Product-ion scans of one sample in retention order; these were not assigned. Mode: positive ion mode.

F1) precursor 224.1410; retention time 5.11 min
peak_mz: 58.0646 60.0804 79.0546 93.0698 94.0753 97.9687 101.9499 119.0523 121.0658 138.9742 141.9333 141.9603 142.9776 165.0552 166.0554 182.9643
Intensity: 3 2 11 36 6 5 33 3 35 3 3 3 3 100 13 3

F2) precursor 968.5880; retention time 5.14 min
peak_mz: 129.0518 168.0699 186.0809 204.0859 205.1940 222.0858 222.0985 336.1223 350.1429 351.1439 366.1424 367.1435 368.1439 393.3509 447.0554 639.2997 801.0942 923.3527
Intensity: 6 13 7 100 7 8 12 6 23 6 62 21 10 11 11 10 6 6

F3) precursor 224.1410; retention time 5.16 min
peak_mz: 58.0649 60.0830 79.0546 91.0558 93.0704 94.0730 97.9454 97.9715 101.9502 119.0498 121.0654 122.0699 141.9386 141.9591 142.9752 165.0551 166.0589 182.9620
Intensity: 5 4 7 3 29 4 2 3 28 3 36 3 4 3 2 100 10 4

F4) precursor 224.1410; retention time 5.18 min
peak_mz: 58.0653 79.0546 91.0529 93.0710 94.0733 97.9696 99.9691 101.9497 119.0526 121.0655 137.9638 141.9420 142.9773 165.0552 166.0523 166.0628 167.0573 175.1525
Intensity: 5 11 4 35 5 9 3 27 5 31 4 4 6 100 4 4 4 3

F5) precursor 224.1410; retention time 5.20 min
peak_mz: 58.0657 79.0546 93.0702 97.9702 99.9701 101.9505 119.0573 121.0648 122.0709 137.9619 141.9340 142.9788 165.0554 165.9760 166.0572 187.1289 195.0065 195.9883
Intensity: 5 6 33 6 2 23 2 25 5 3 2 5 100 2 13 6 5 2

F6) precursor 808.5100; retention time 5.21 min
peak_mz: 138.0554 168.0666 169.0675 186.0762 204.0874 222.0962 336.1283 337.1324 338.1349 354.1382 455.3493
Intensity: 12 24 3 4 24 5 100 17 3 10 3

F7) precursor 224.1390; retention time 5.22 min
peak_mz: 58.0654 60.0801 79.0544 93.0711 97.9687 101.9498 119.0501 121.0651 136.0220 137.9629 138.9700 142.9803 165.0553 165.9783 166.0581 166.9858 195.0062 195.9889
Intensity: 5 3 7 32 4 26 5 35 3 4 10 4 100 8 9 3 11 9

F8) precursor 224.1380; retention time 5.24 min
peak_mz: 60.0803 79.0543 93.0708 94.0730 95.0848 97.9675 99.9696 101.9504 119.0509 121.0649 137.9631 142.9771 165.0548 166.0584 182.9595 195.0060 195.9900 197.0170
Intensity: 4 9 24 3 6 4 2 37 6 24 4 3 100 8 4 11 3 3

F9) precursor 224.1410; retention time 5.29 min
peak_mz: 58.0662 79.0559 91.0521 93.0705 94.0718 95.0868 97.9702 101.9500 119.0501 121.0650 122.0668 137.9643 141.9586 142.9770 165.0550 166.0557 175.1462 182.9598
Intensity: 3 8 4 40 3 5 6 43 5 33 4 3 5 6 100 11 4 4

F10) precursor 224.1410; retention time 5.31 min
peak_mz: 58.0669 60.0796 79.0551 81.0687 93.0703 95.0864 97.9693 101.9508 109.1020 119.0497 121.0660 122.0692 138.9720 141.9370 142.9781 165.0548 166.0591 182.9585
Intensity: 4 3 5 3 26 2 7 19 3 6 35 3 4 2 4 100 8 3

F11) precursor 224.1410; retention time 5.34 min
peak_mz: 58.0648 60.0809 67.0530 79.0543 91.0571 93.0711 97.1003 97.9695 99.9690 101.9498 119.0487 121.0647 137.9649 142.9769 165.0550 166.0580 175.1439 175.1591
Intensity: 5 3 2 6 3 33 2 5 2 27 7 28 2 2 100 8 4 3

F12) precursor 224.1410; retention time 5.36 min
peak_mz: 58.0653 60.0801 79.0539 91.0538 93.0709 94.0731 95.0864 97.9703 101.9503 109.1027 119.0493 121.0658 137.9651 141.9577 142.9774 165.0551 166.0599 167.0667
Intensity: 3 2 6 3 28 2 6 6 34 4 6 25 3 4 3 100 7 2

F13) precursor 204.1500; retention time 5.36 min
peak_mz: 79.0541 83.0868 84.9601 97.9530 98.9587 105.0358 121.0415 122.0603 123.0641 124.9642 125.9858 153.0255 164.1606
Intensity: 7 4 22 2 3 8 2 100 8 4 4 2 4

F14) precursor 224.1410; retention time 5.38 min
peak_mz: 60.0808 79.0541 93.0702 95.0846 97.9700 99.9702 101.9496 107.0856 119.0481 121.0639 121.0723 137.9635 138.9725 141.9648 142.9782 165.0554 166.0574 175.1469
Intensity: 3 10 29 5 6 3 32 3 4 28 7 3 4 3 3 100 6 4

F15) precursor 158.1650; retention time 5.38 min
peak_mz: 74.9397 76.9292 76.9373 96.9606 102.0923 103.0955 115.9632 116.0589 116.1097 116.9770 117.9584 119.9546 130.1214 144.0869
Intensity: 4 4 2 2 100 7 8 3 3 3 10 3 5 4

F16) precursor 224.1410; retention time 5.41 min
peak_mz: 58.0671 79.0554 83.0887 91.0556 93.0702 94.0750 95.0878 97.9688 101.9497 119.0490 121.0658 142.9762 165.0548 166.0608 182.9632 207.0323 208.0325 209.0308
Intensity: 4 4 3 3 27 3 3 3 29 4 31 5 100 10 4 18 7 3

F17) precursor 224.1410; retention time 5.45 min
peak_mz: 58.0644 60.0818 79.0538 91.0571 93.0703 94.0733 97.9685 101.9507 119.0479 121.0651 123.0131 138.9674 165.0555 166.0590 167.0013 182.9650 185.0128 207.0300
Intensity: 4 5 12 2 35 4 5 18 5 30 5 2 100 12 12 2 15 4

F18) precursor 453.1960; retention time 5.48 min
peak_mz: 111.0451 149.0244 155.0707 156.0749 193.0504 194.0531 237.0754 238.0772 281.1021 282.1041 303.0834 347.1124 365.1222 366.1201 409.1485 410.1525 413.2679
Intensity: 5 5 100 10 47 5 58 9 23 4 2 7 17 3 80 18 3

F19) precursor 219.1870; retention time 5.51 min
peak_mz: 58.0664 118.9200 119.0490 119.0849 121.0987 135.0371 136.9319 163.0415 178.1223 178.1349 203.1432 204.1475 207.0284
Intensity: 4 4 15 4 5 8 25 10 11 5 100 17 4

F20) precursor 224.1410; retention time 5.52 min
peak_mz: 58.0640 60.0806 61.0403 79.0549 83.0853 93.0702 95.0812 100.1125 101.1149 101.9503 119.0485 121.0652 141.9382 143.1189 144.1217 165.0555 166.0585 182.9651
Intensity: 4 2 5 8 10 24 3 100 5 16 4 21 2 31 3 81 8 3

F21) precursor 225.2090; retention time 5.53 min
peak_mz: 61.0399 83.0861 93.0709 100.1127 101.1158 101.9501 143.1187 144.1216 165.0555
Intensity: 3 11 3 100 8 4 32 3 7

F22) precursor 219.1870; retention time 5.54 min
peak_mz: 58.0663 91.0496 93.0698 118.9199 119.0498 121.1007 133.1019 136.9310 161.1364 163.0381 163.0500 164.0428 175.1521 178.1243 203.1440 204.1458 205.0824 205.1557
Intensity: 4 8 5 4 22 8 4 47 5 21 4 4 4 13 100 20 4 4

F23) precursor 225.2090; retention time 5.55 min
peak_mz: 61.0400 83.0860 100.1127 101.1163 143.1185 144.1205 165.0546
Intensity: 3 11 100 7 34 3 4

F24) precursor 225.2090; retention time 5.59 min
peak_mz: 60.0809 61.0398 79.0557 83.0860 93.0703 99.9706 100.1123 101.1176 101.9505 119.0501 121.0665 122.0711 142.9769 143.1184 143.9571 165.0549 166.0574 184.0979
Intensity: 4 3 6 8 32 3 100 4 38 5 22 4 8 37 3 69 16 2

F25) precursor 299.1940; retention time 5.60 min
peak_mz: 135.0222 135.0383 135.1141 189.0942 193.1147 204.0695 217.0998 218.1126 219.0637 219.9240 234.0780 240.2291 240.2420 253.2618 273.0374 275.1948 281.0586 282.2870
Intensity: 38 10 10 8 7 9 100 7 8 7 10 49 9 8 12 10 11 7

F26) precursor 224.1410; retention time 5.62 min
peak_mz: 58.0667 60.0808 79.0536 83.0859 91.0564 93.0704 97.9673 100.1128 101.9501 119.0486 121.0651 122.0670 137.9644 142.9771 143.1180 165.0546 166.0592 182.9634
Intensity: 3 2 7 5 3 37 4 49 41 6 33 5 3 5 16 100 8 3

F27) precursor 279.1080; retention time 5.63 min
peak_mz: 85.0293 107.0831 119.0487 144.0753 151.1158 153.9136 156.8911 173.9592 177.0895 195.8844 195.9337 197.9053 197.9250 198.9218 200.2066 201.0469 237.0808 249.0704
Intensity: 17 13 100 14 14 22 43 22 18 16 17 15 28 14 16 65 17 14

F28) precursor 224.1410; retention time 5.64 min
peak_mz: 58.0661 60.0817 79.0548 83.0865 91.0558 93.0711 97.9684 100.1126 101.9496 119.0500 121.0659 122.0680 141.9347 142.9769 143.1186 165.0552 166.0584 167.0626
Intensity: 5 2 11 7 2 31 3 36 26 4 29 2 3 3 10 100 8 3

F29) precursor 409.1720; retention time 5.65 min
peak_mz: 155.0722 156.0726 193.0494 194.0517 207.1081 237.0764 245.0508 257.0433 258.0490 281.1008 282.1025 287.0596 289.1072 295.1502 310.2820 365.1190 371.1709 391.0764
Intensity: 41 4 49 4 4 44 4 100 24 20 8 5 10 5 17 25 4 7

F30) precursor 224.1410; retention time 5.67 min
peak_mz: 58.0635 60.0803 79.0548 93.0707 94.0760 97.9703 100.1128 101.9501 119.0504 121.0653 137.9658 138.9718 141.9317 142.9696 143.1165 165.0558 166.0588 182.9648
Intensity: 3 4 5 29 2 3 25 21 5 22 4 3 2 3 11 100 12 2

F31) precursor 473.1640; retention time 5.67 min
peak_mz: 149.0239 193.0512 341.0645 342.0689 385.0929 386.0959 429.1186 430.1213 431.1229
Intensity: 10 5 20 4 43 8 100 21 4

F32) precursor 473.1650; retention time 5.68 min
peak_mz: 149.0237 175.0382 193.0507 341.0658 342.0678 385.0926 386.0970 429.1183 430.1223 431.1239
Intensity: 9 3 5 15 3 42 9 100 24 3

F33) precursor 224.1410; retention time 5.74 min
peak_mz: 58.0656 79.0540 91.0555 93.0696 97.9718 99.9696 100.1135 101.9507 119.0498 121.0652 137.9648 138.9727 142.9671 142.9804 143.1194 165.0546 166.0589 182.9612
Intensity: 4 8 3 35 3 3 11 29 5 21 2 4 2 2 5 100 7 3

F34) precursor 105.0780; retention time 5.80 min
peak_mz: 66.0319 77.0397 77.0646 79.0554 80.0577 95.0539 103.0554
Intensity: 7 53 6 100 6 6 76

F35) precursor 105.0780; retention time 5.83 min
peak_mz: 66.0317 66.0376 70.0618 77.0392 79.0566 80.0647 88.0208 88.0722 103.0525
Intensity: 18 31 8 100 9 19 26 21 60

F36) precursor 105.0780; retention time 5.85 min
peak_mz: 66.0402 77.0389 79.0547 80.0459 103.0548 105.0762
Intensity: 26 25 100 25 41 88

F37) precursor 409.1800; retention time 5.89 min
peak_mz: 109.1011 203.0325 243.8312 243.8850 250.9981 257.0440 258.0450 288.0533 354.2360 392.0837 393.1118 405.3248
Intensity: 7 4 6 4 5 100 14 7 5 5 4 4

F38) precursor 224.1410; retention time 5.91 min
peak_mz: 58.0638 60.0816 79.0549 93.0708 94.0758 100.1109 101.9506 119.0495 121.0656 122.0698 137.9623 138.9713 141.9366 141.9594 143.1189 165.0554 166.0599 182.9653
Intensity: 2 3 6 27 2 6 18 8 27 3 2 3 2 2 3 100 9 3

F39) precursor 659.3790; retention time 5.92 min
peak_mz: 177.0844 207.0997 208.0999 239.1250 269.1351 283.1514 284.1524 313.1629 315.1770 329.1855 345.1855 359.2022 359.2187 360.2073 537.1287 597.3209 598.3182 659.3696
Intensity: 3 41 8 10 25 100 17 3 3 4 13 29 10 6 5 17 4 3

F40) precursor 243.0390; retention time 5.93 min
peak_mz: 72.0449 76.0217 88.0229 133.0526 136.0203 149.0304 153.9783 154.9849 155.9750 162.0787 163.0863 164.0407 178.0581 179.0640 180.0688 195.0599 197.9659 225.0159
Intensity: 100 17 8 20 13 27 84 16 10 58 10 32 12 96 12 44 12 11

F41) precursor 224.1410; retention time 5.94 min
peak_mz: 60.0812 79.0534 91.0524 93.0701 94.0738 99.9673 100.1133 101.9501 119.0484 121.0648 122.0688 138.9731 141.9336 142.9728 143.1181 165.0549 166.0600 182.9618
Intensity: 3 9 3 36 4 4 11 33 3 29 4 6 3 5 3 100 16 4

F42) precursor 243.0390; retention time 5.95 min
peak_mz: 72.0447 76.0219 88.0227 133.0521 136.0229 149.0304 153.9783 154.9839 162.0788 163.0842 164.0405 178.0560 179.0643 180.0668 194.0520 195.0590 197.9679 225.0150
Intensity: 100 16 9 18 12 18 73 16 47 10 34 11 94 16 8 43 11 7

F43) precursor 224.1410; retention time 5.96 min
peak_mz: 60.0814 79.0549 91.0550 93.0707 94.0729 97.9681 99.9714 100.1135 101.9509 119.0488 121.0661 122.0698 137.9633 138.9724 142.9771 143.1182 165.0554 166.0595
Intensity: 3 5 3 37 3 3 4 8 34 9 26 4 3 5 4 5 100 12

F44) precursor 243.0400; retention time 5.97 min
peak_mz: 72.0449 76.0215 88.0203 114.9577 133.0514 136.0224 149.0313 153.9775 154.9818 162.0794 163.0844 164.0399 178.0583 179.0640 180.0669 194.0538 195.0588 197.9662
Intensity: 100 19 10 6 12 7 20 75 29 47 12 40 13 80 8 6 38 14

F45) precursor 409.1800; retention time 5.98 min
peak_mz: 95.0873 153.1031 184.8051 193.1599 205.9117 212.0607 245.0332 246.0489 257.0459 258.0485 269.0479 287.0555 288.0367 370.3581 371.1624 391.0871 392.2091 393.1654
Intensity: 6 3 5 3 3 3 4 4 100 11 5 8 11 4 5 3 3 3

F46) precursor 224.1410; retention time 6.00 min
peak_mz: 60.0799 79.0552 91.0538 93.0705 94.0746 100.1140 101.9504 119.0499 121.0660 137.9656 138.9729 142.9791 143.1201 165.0552 165.9756 166.0575 167.0636 182.9619
Intensity: 3 8 3 34 3 5 38 5 30 5 3 3 3 100 3 7 2 7

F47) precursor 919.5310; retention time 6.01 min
peak_mz: 85.0321 91.0414 153.0234 373.3861 411.1139 440.7275 525.2352 599.3225 607.2784 633.1187 641.4505 756.7607 808.0005 817.8375 876.3369 888.4250 895.1208 907.1659
Intensity: 84 64 57 46 63 93 59 47 63 49 53 100 49 59 54 69 71 49

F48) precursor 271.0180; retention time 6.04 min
peak_mz: 72.0447 73.0477 88.0242 119.0496 121.0566 123.0393 144.0361 165.9798 167.0699 170.0778 183.1652 186.0642 213.9852 225.9411 244.1658 245.0546 247.0576 247.0678
Intensity: 100 5 3 9 3 3 3 5 3 3 3 3 4 12 3 3 4 8

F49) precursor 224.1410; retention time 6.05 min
peak_mz: 60.0811 79.0543 83.0847 91.0526 93.0707 94.0758 100.1132 101.9506 119.0494 121.0660 137.9673 142.9777 143.9576 165.0551 166.0589 182.9615 183.0949
Intensity: 4 6 2 4 31 4 5 26 5 31 4 4 2 100 11 4 2

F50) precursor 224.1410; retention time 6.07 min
peak_mz: 58.0657 60.0802 79.0538 93.0703 100.1127 101.1125 101.9503 119.0492 121.0654 122.0684 137.9648 142.9748 165.0555 166.0584 182.9598
Intensity: 3 3 7 33 4 2 25 5 31 4 5 4 100 9 3

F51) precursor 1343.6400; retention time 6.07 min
peak_mz: 403.1525 639.1738 639.2084 639.5096 639.6077 640.1630 727.4252 728.4177 745.4149 838.9688 923.0168 1133.9801 1172.5782 1217.6183 1226.4719 1303.5751 1304.5636 1311.4255
Intensity: 25 66 71 42 31 27 100 84 25 21 24 23 23 36 22 26 25 21

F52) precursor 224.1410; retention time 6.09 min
peak_mz: 60.0805 79.0549 91.0566 93.0698 100.1137 101.9508 119.0491 121.0645 122.0670 137.9613 138.9727 142.9741 143.1197 165.0550 166.0589 182.9607
Intensity: 3 9 2 29 5 27 4 29 3 3 3 3 4 100 8 4

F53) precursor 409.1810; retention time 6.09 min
peak_mz: 257.0165 257.0448 258.0471 287.0565 288.0551 289.1038 290.1154 391.0682
Intensity: 9 100 33 11 7 17 6 7

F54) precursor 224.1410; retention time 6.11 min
peak_mz: 58.0656 60.0794 79.0547 91.0561 93.0700 94.0749 97.9678 99.9694 100.1121 101.9507 119.0492 121.0655 138.9727 141.9360 142.9791 165.0550 166.0574 182.9636
Intensity: 8 4 10 3 40 3 3 4 9 25 4 27 3 6 3 100 7 3

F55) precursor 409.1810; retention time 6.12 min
peak_mz: 95.0880 148.0531 176.0924 195.1055 201.1689 223.1327 252.9586 257.0464 258.0517 259.1269 261.0775 280.9721 284.1041 288.0491 289.1101 306.0266 310.2751 328.1672
Intensity: 6 6 5 5 6 9 5 100 10 5 5 5 5 9 7 7 15 6

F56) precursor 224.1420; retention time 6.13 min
peak_mz: 58.0649 60.0819 79.0546 91.0547 93.0712 100.1113 101.9502 119.0496 121.0659 142.9794 165.0548 166.0573
Intensity: 4 3 5 3 31 9 29 5 29 7 100 11

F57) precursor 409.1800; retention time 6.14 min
peak_mz: 149.1378 207.1014 212.1207 232.0432 245.0466 257.0464 258.0499 273.1140 278.8725 287.0538 289.0448 290.0471 301.1381 310.2775 342.8781 361.1064 371.1673 391.0820
Intensity: 6 12 5 6 5 100 12 5 5 13 6 5 9 25 9 5 5 6

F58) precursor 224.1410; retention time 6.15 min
peak_mz: 58.0679 60.0816 79.0563 91.0522 93.0706 94.0765 97.9685 100.1137 101.9505 119.0509 121.0644 122.0695 137.9622 141.9407 142.9770 165.0559 166.0599 182.9640
Intensity: 2 3 5 5 32 3 4 7 26 7 27 2 3 2 4 100 6 5

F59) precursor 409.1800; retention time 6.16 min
peak_mz: 109.0967 173.1310 177.1627 192.0524 214.1720 237.0383 257.0453 258.0478 287.0580 289.1037 290.0993 302.2108 310.2787 361.0848 364.2450 371.1541 391.0692 391.2034
Intensity: 9 6 4 4 4 4 100 31 5 8 4 5 4 4 6 5 4 6

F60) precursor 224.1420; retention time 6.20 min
peak_mz: 58.0638 79.0552 81.0701 83.0872 91.0538 93.0702 94.0736 99.9693 100.1084 101.9509 119.0502 121.0646 137.9651 142.9772 165.0550 166.0581 182.9613
Intensity: 2 9 4 3 5 38 3 2 5 29 4 41 3 6 100 12 6

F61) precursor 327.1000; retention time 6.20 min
peak_mz: 72.0445 98.9863 109.0717 116.0695 151.0764 194.0097 195.0111 195.0229 196.0002 196.0129 202.8490 238.0290 268.2188 268.2640 269.2639 270.2805 285.1045 287.2014
Intensity: 3 4 2 50 3 100 16 4 3 5 2 3 2 89 14 4 6 3

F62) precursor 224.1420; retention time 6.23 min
peak_mz: 58.0654 79.0549 93.0691 94.0729 99.9711 100.1112 101.9501 119.0503 121.0659 122.0727 137.9658 138.9731 165.0545 165.1408 166.0589 182.9595
Intensity: 4 11 29 4 2 5 31 7 28 4 3 3 100 3 13 2

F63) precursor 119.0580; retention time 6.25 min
peak_mz: 58.0658 59.0739 65.0376 77.0360 82.0515 86.0035 86.0362 91.0545 92.0572 93.0389 93.0728 96.0464 101.9437 106.0605 109.0645
Intensity: 8 8 4 18 8 3 3 100 6 4 4 2 2 3 6

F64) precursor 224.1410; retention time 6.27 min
peak_mz: 58.0656 60.0794 79.0535 91.0552 93.0702 94.0731 99.9706 100.1114 101.9503 119.0501 121.0652 142.9740 143.1174 165.0544 166.0588 182.9629 194.0084
Intensity: 2 2 7 2 36 3 3 4 24 4 28 4 2 100 8 3 3

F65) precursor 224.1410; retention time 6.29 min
peak_mz: 58.0655 60.0813 79.0549 93.0705 94.0725 99.9669 100.1105 101.9494 119.0531 121.0640 137.9638 138.9746 142.9778 145.0637 165.0549 166.0597 167.0596 182.9639
Intensity: 3 2 6 28 3 5 3 27 4 32 4 3 5 2 100 7 2 3

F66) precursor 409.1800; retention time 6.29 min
peak_mz: 95.0901 113.0630 138.0649 139.9927 154.1158 181.1575 227.0692 243.8940 245.0723 257.0432 258.0504 261.0757 285.0512 290.1022 300.9054 309.1319 309.1789 371.1615
Intensity: 4 4 4 4 4 5 6 4 4 100 14 5 4 4 4 4 6 5

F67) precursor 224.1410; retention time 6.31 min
peak_mz: 58.0655 79.0533 93.0700 100.1130 101.9509 119.0495 121.0651 122.0699 138.9732 141.9312 142.9799 165.0554 166.0598
Intensity: 5 4 29 6 28 8 29 4 3 2 8 100 8

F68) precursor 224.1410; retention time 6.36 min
peak_mz: 60.0824 79.0548 83.0844 91.0551 93.0697 94.0733 99.9673 100.1113 101.9502 119.0484 121.0653 137.9644 138.9776 142.9737 143.1168 165.0556 166.0577 182.9638
Intensity: 4 10 3 4 35 3 3 5 21 7 31 3 3 5 5 100 10 4

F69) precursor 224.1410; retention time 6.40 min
peak_mz: 58.0647 60.0803 79.0541 93.0699 99.9688 100.1123 101.9500 119.0492 121.0652 137.9664 138.9676 141.9278 141.9563 142.9781 165.0556 166.0603 182.9632
Intensity: 3 5 11 44 3 5 26 5 24 4 4 4 5 3 100 11 3

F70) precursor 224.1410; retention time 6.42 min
peak_mz: 58.0641 79.0543 91.0531 93.0709 94.0750 99.9678 100.1121 101.9506 119.0477 120.0532 121.0650 137.9645 138.9672 142.9741 165.0553 166.0594 182.9637
Intensity: 4 3 2 34 3 4 11 25 4 2 33 5 3 7 100 10 3

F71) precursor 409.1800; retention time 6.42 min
peak_mz: 105.0695 136.9305 246.9823 256.9120 257.0418 258.0518 259.0436 261.0446 282.9592 289.0992 297.0467 309.0569 310.2787 319.1893 371.1804 377.1389 392.0747 394.2956
Intensity: 4 5 6 6 100 4 6 9 5 18 5 5 30 4 4 12 4 4

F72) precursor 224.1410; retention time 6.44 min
peak_mz: 58.0661 60.0810 79.0549 91.0545 93.0701 97.9449 99.9749 100.1139 101.9506 119.0447 119.0523 121.0651 137.9637 138.9692 142.9785 165.0559 166.0581 182.9614
Intensity: 3 2 8 8 31 3 2 6 29 3 6 23 7 4 4 100 12 3

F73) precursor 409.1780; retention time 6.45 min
peak_mz: 111.0865 133.0655 147.1152 172.8781 183.0471 207.1234 245.0468 257.0437 258.0475 259.0500 273.1279 287.0595 288.0629 312.7738 330.0585 333.1465 370.1673 391.0736
Intensity: 5 4 4 7 3 3 4 100 10 4 3 5 4 5 4 3 3 4

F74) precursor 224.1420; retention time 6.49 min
peak_mz: 58.0633 79.0553 93.0711 99.9704 100.1137 101.9509 119.0482 121.0659 137.9668 141.9366 142.9758 165.0553 166.0599 182.9625
Intensity: 3 5 27 4 6 37 4 33 2 3 4 100 12 4

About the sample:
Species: Camellia sinensis
Study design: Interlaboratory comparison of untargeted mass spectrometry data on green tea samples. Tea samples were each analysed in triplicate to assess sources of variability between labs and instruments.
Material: green tea
Title: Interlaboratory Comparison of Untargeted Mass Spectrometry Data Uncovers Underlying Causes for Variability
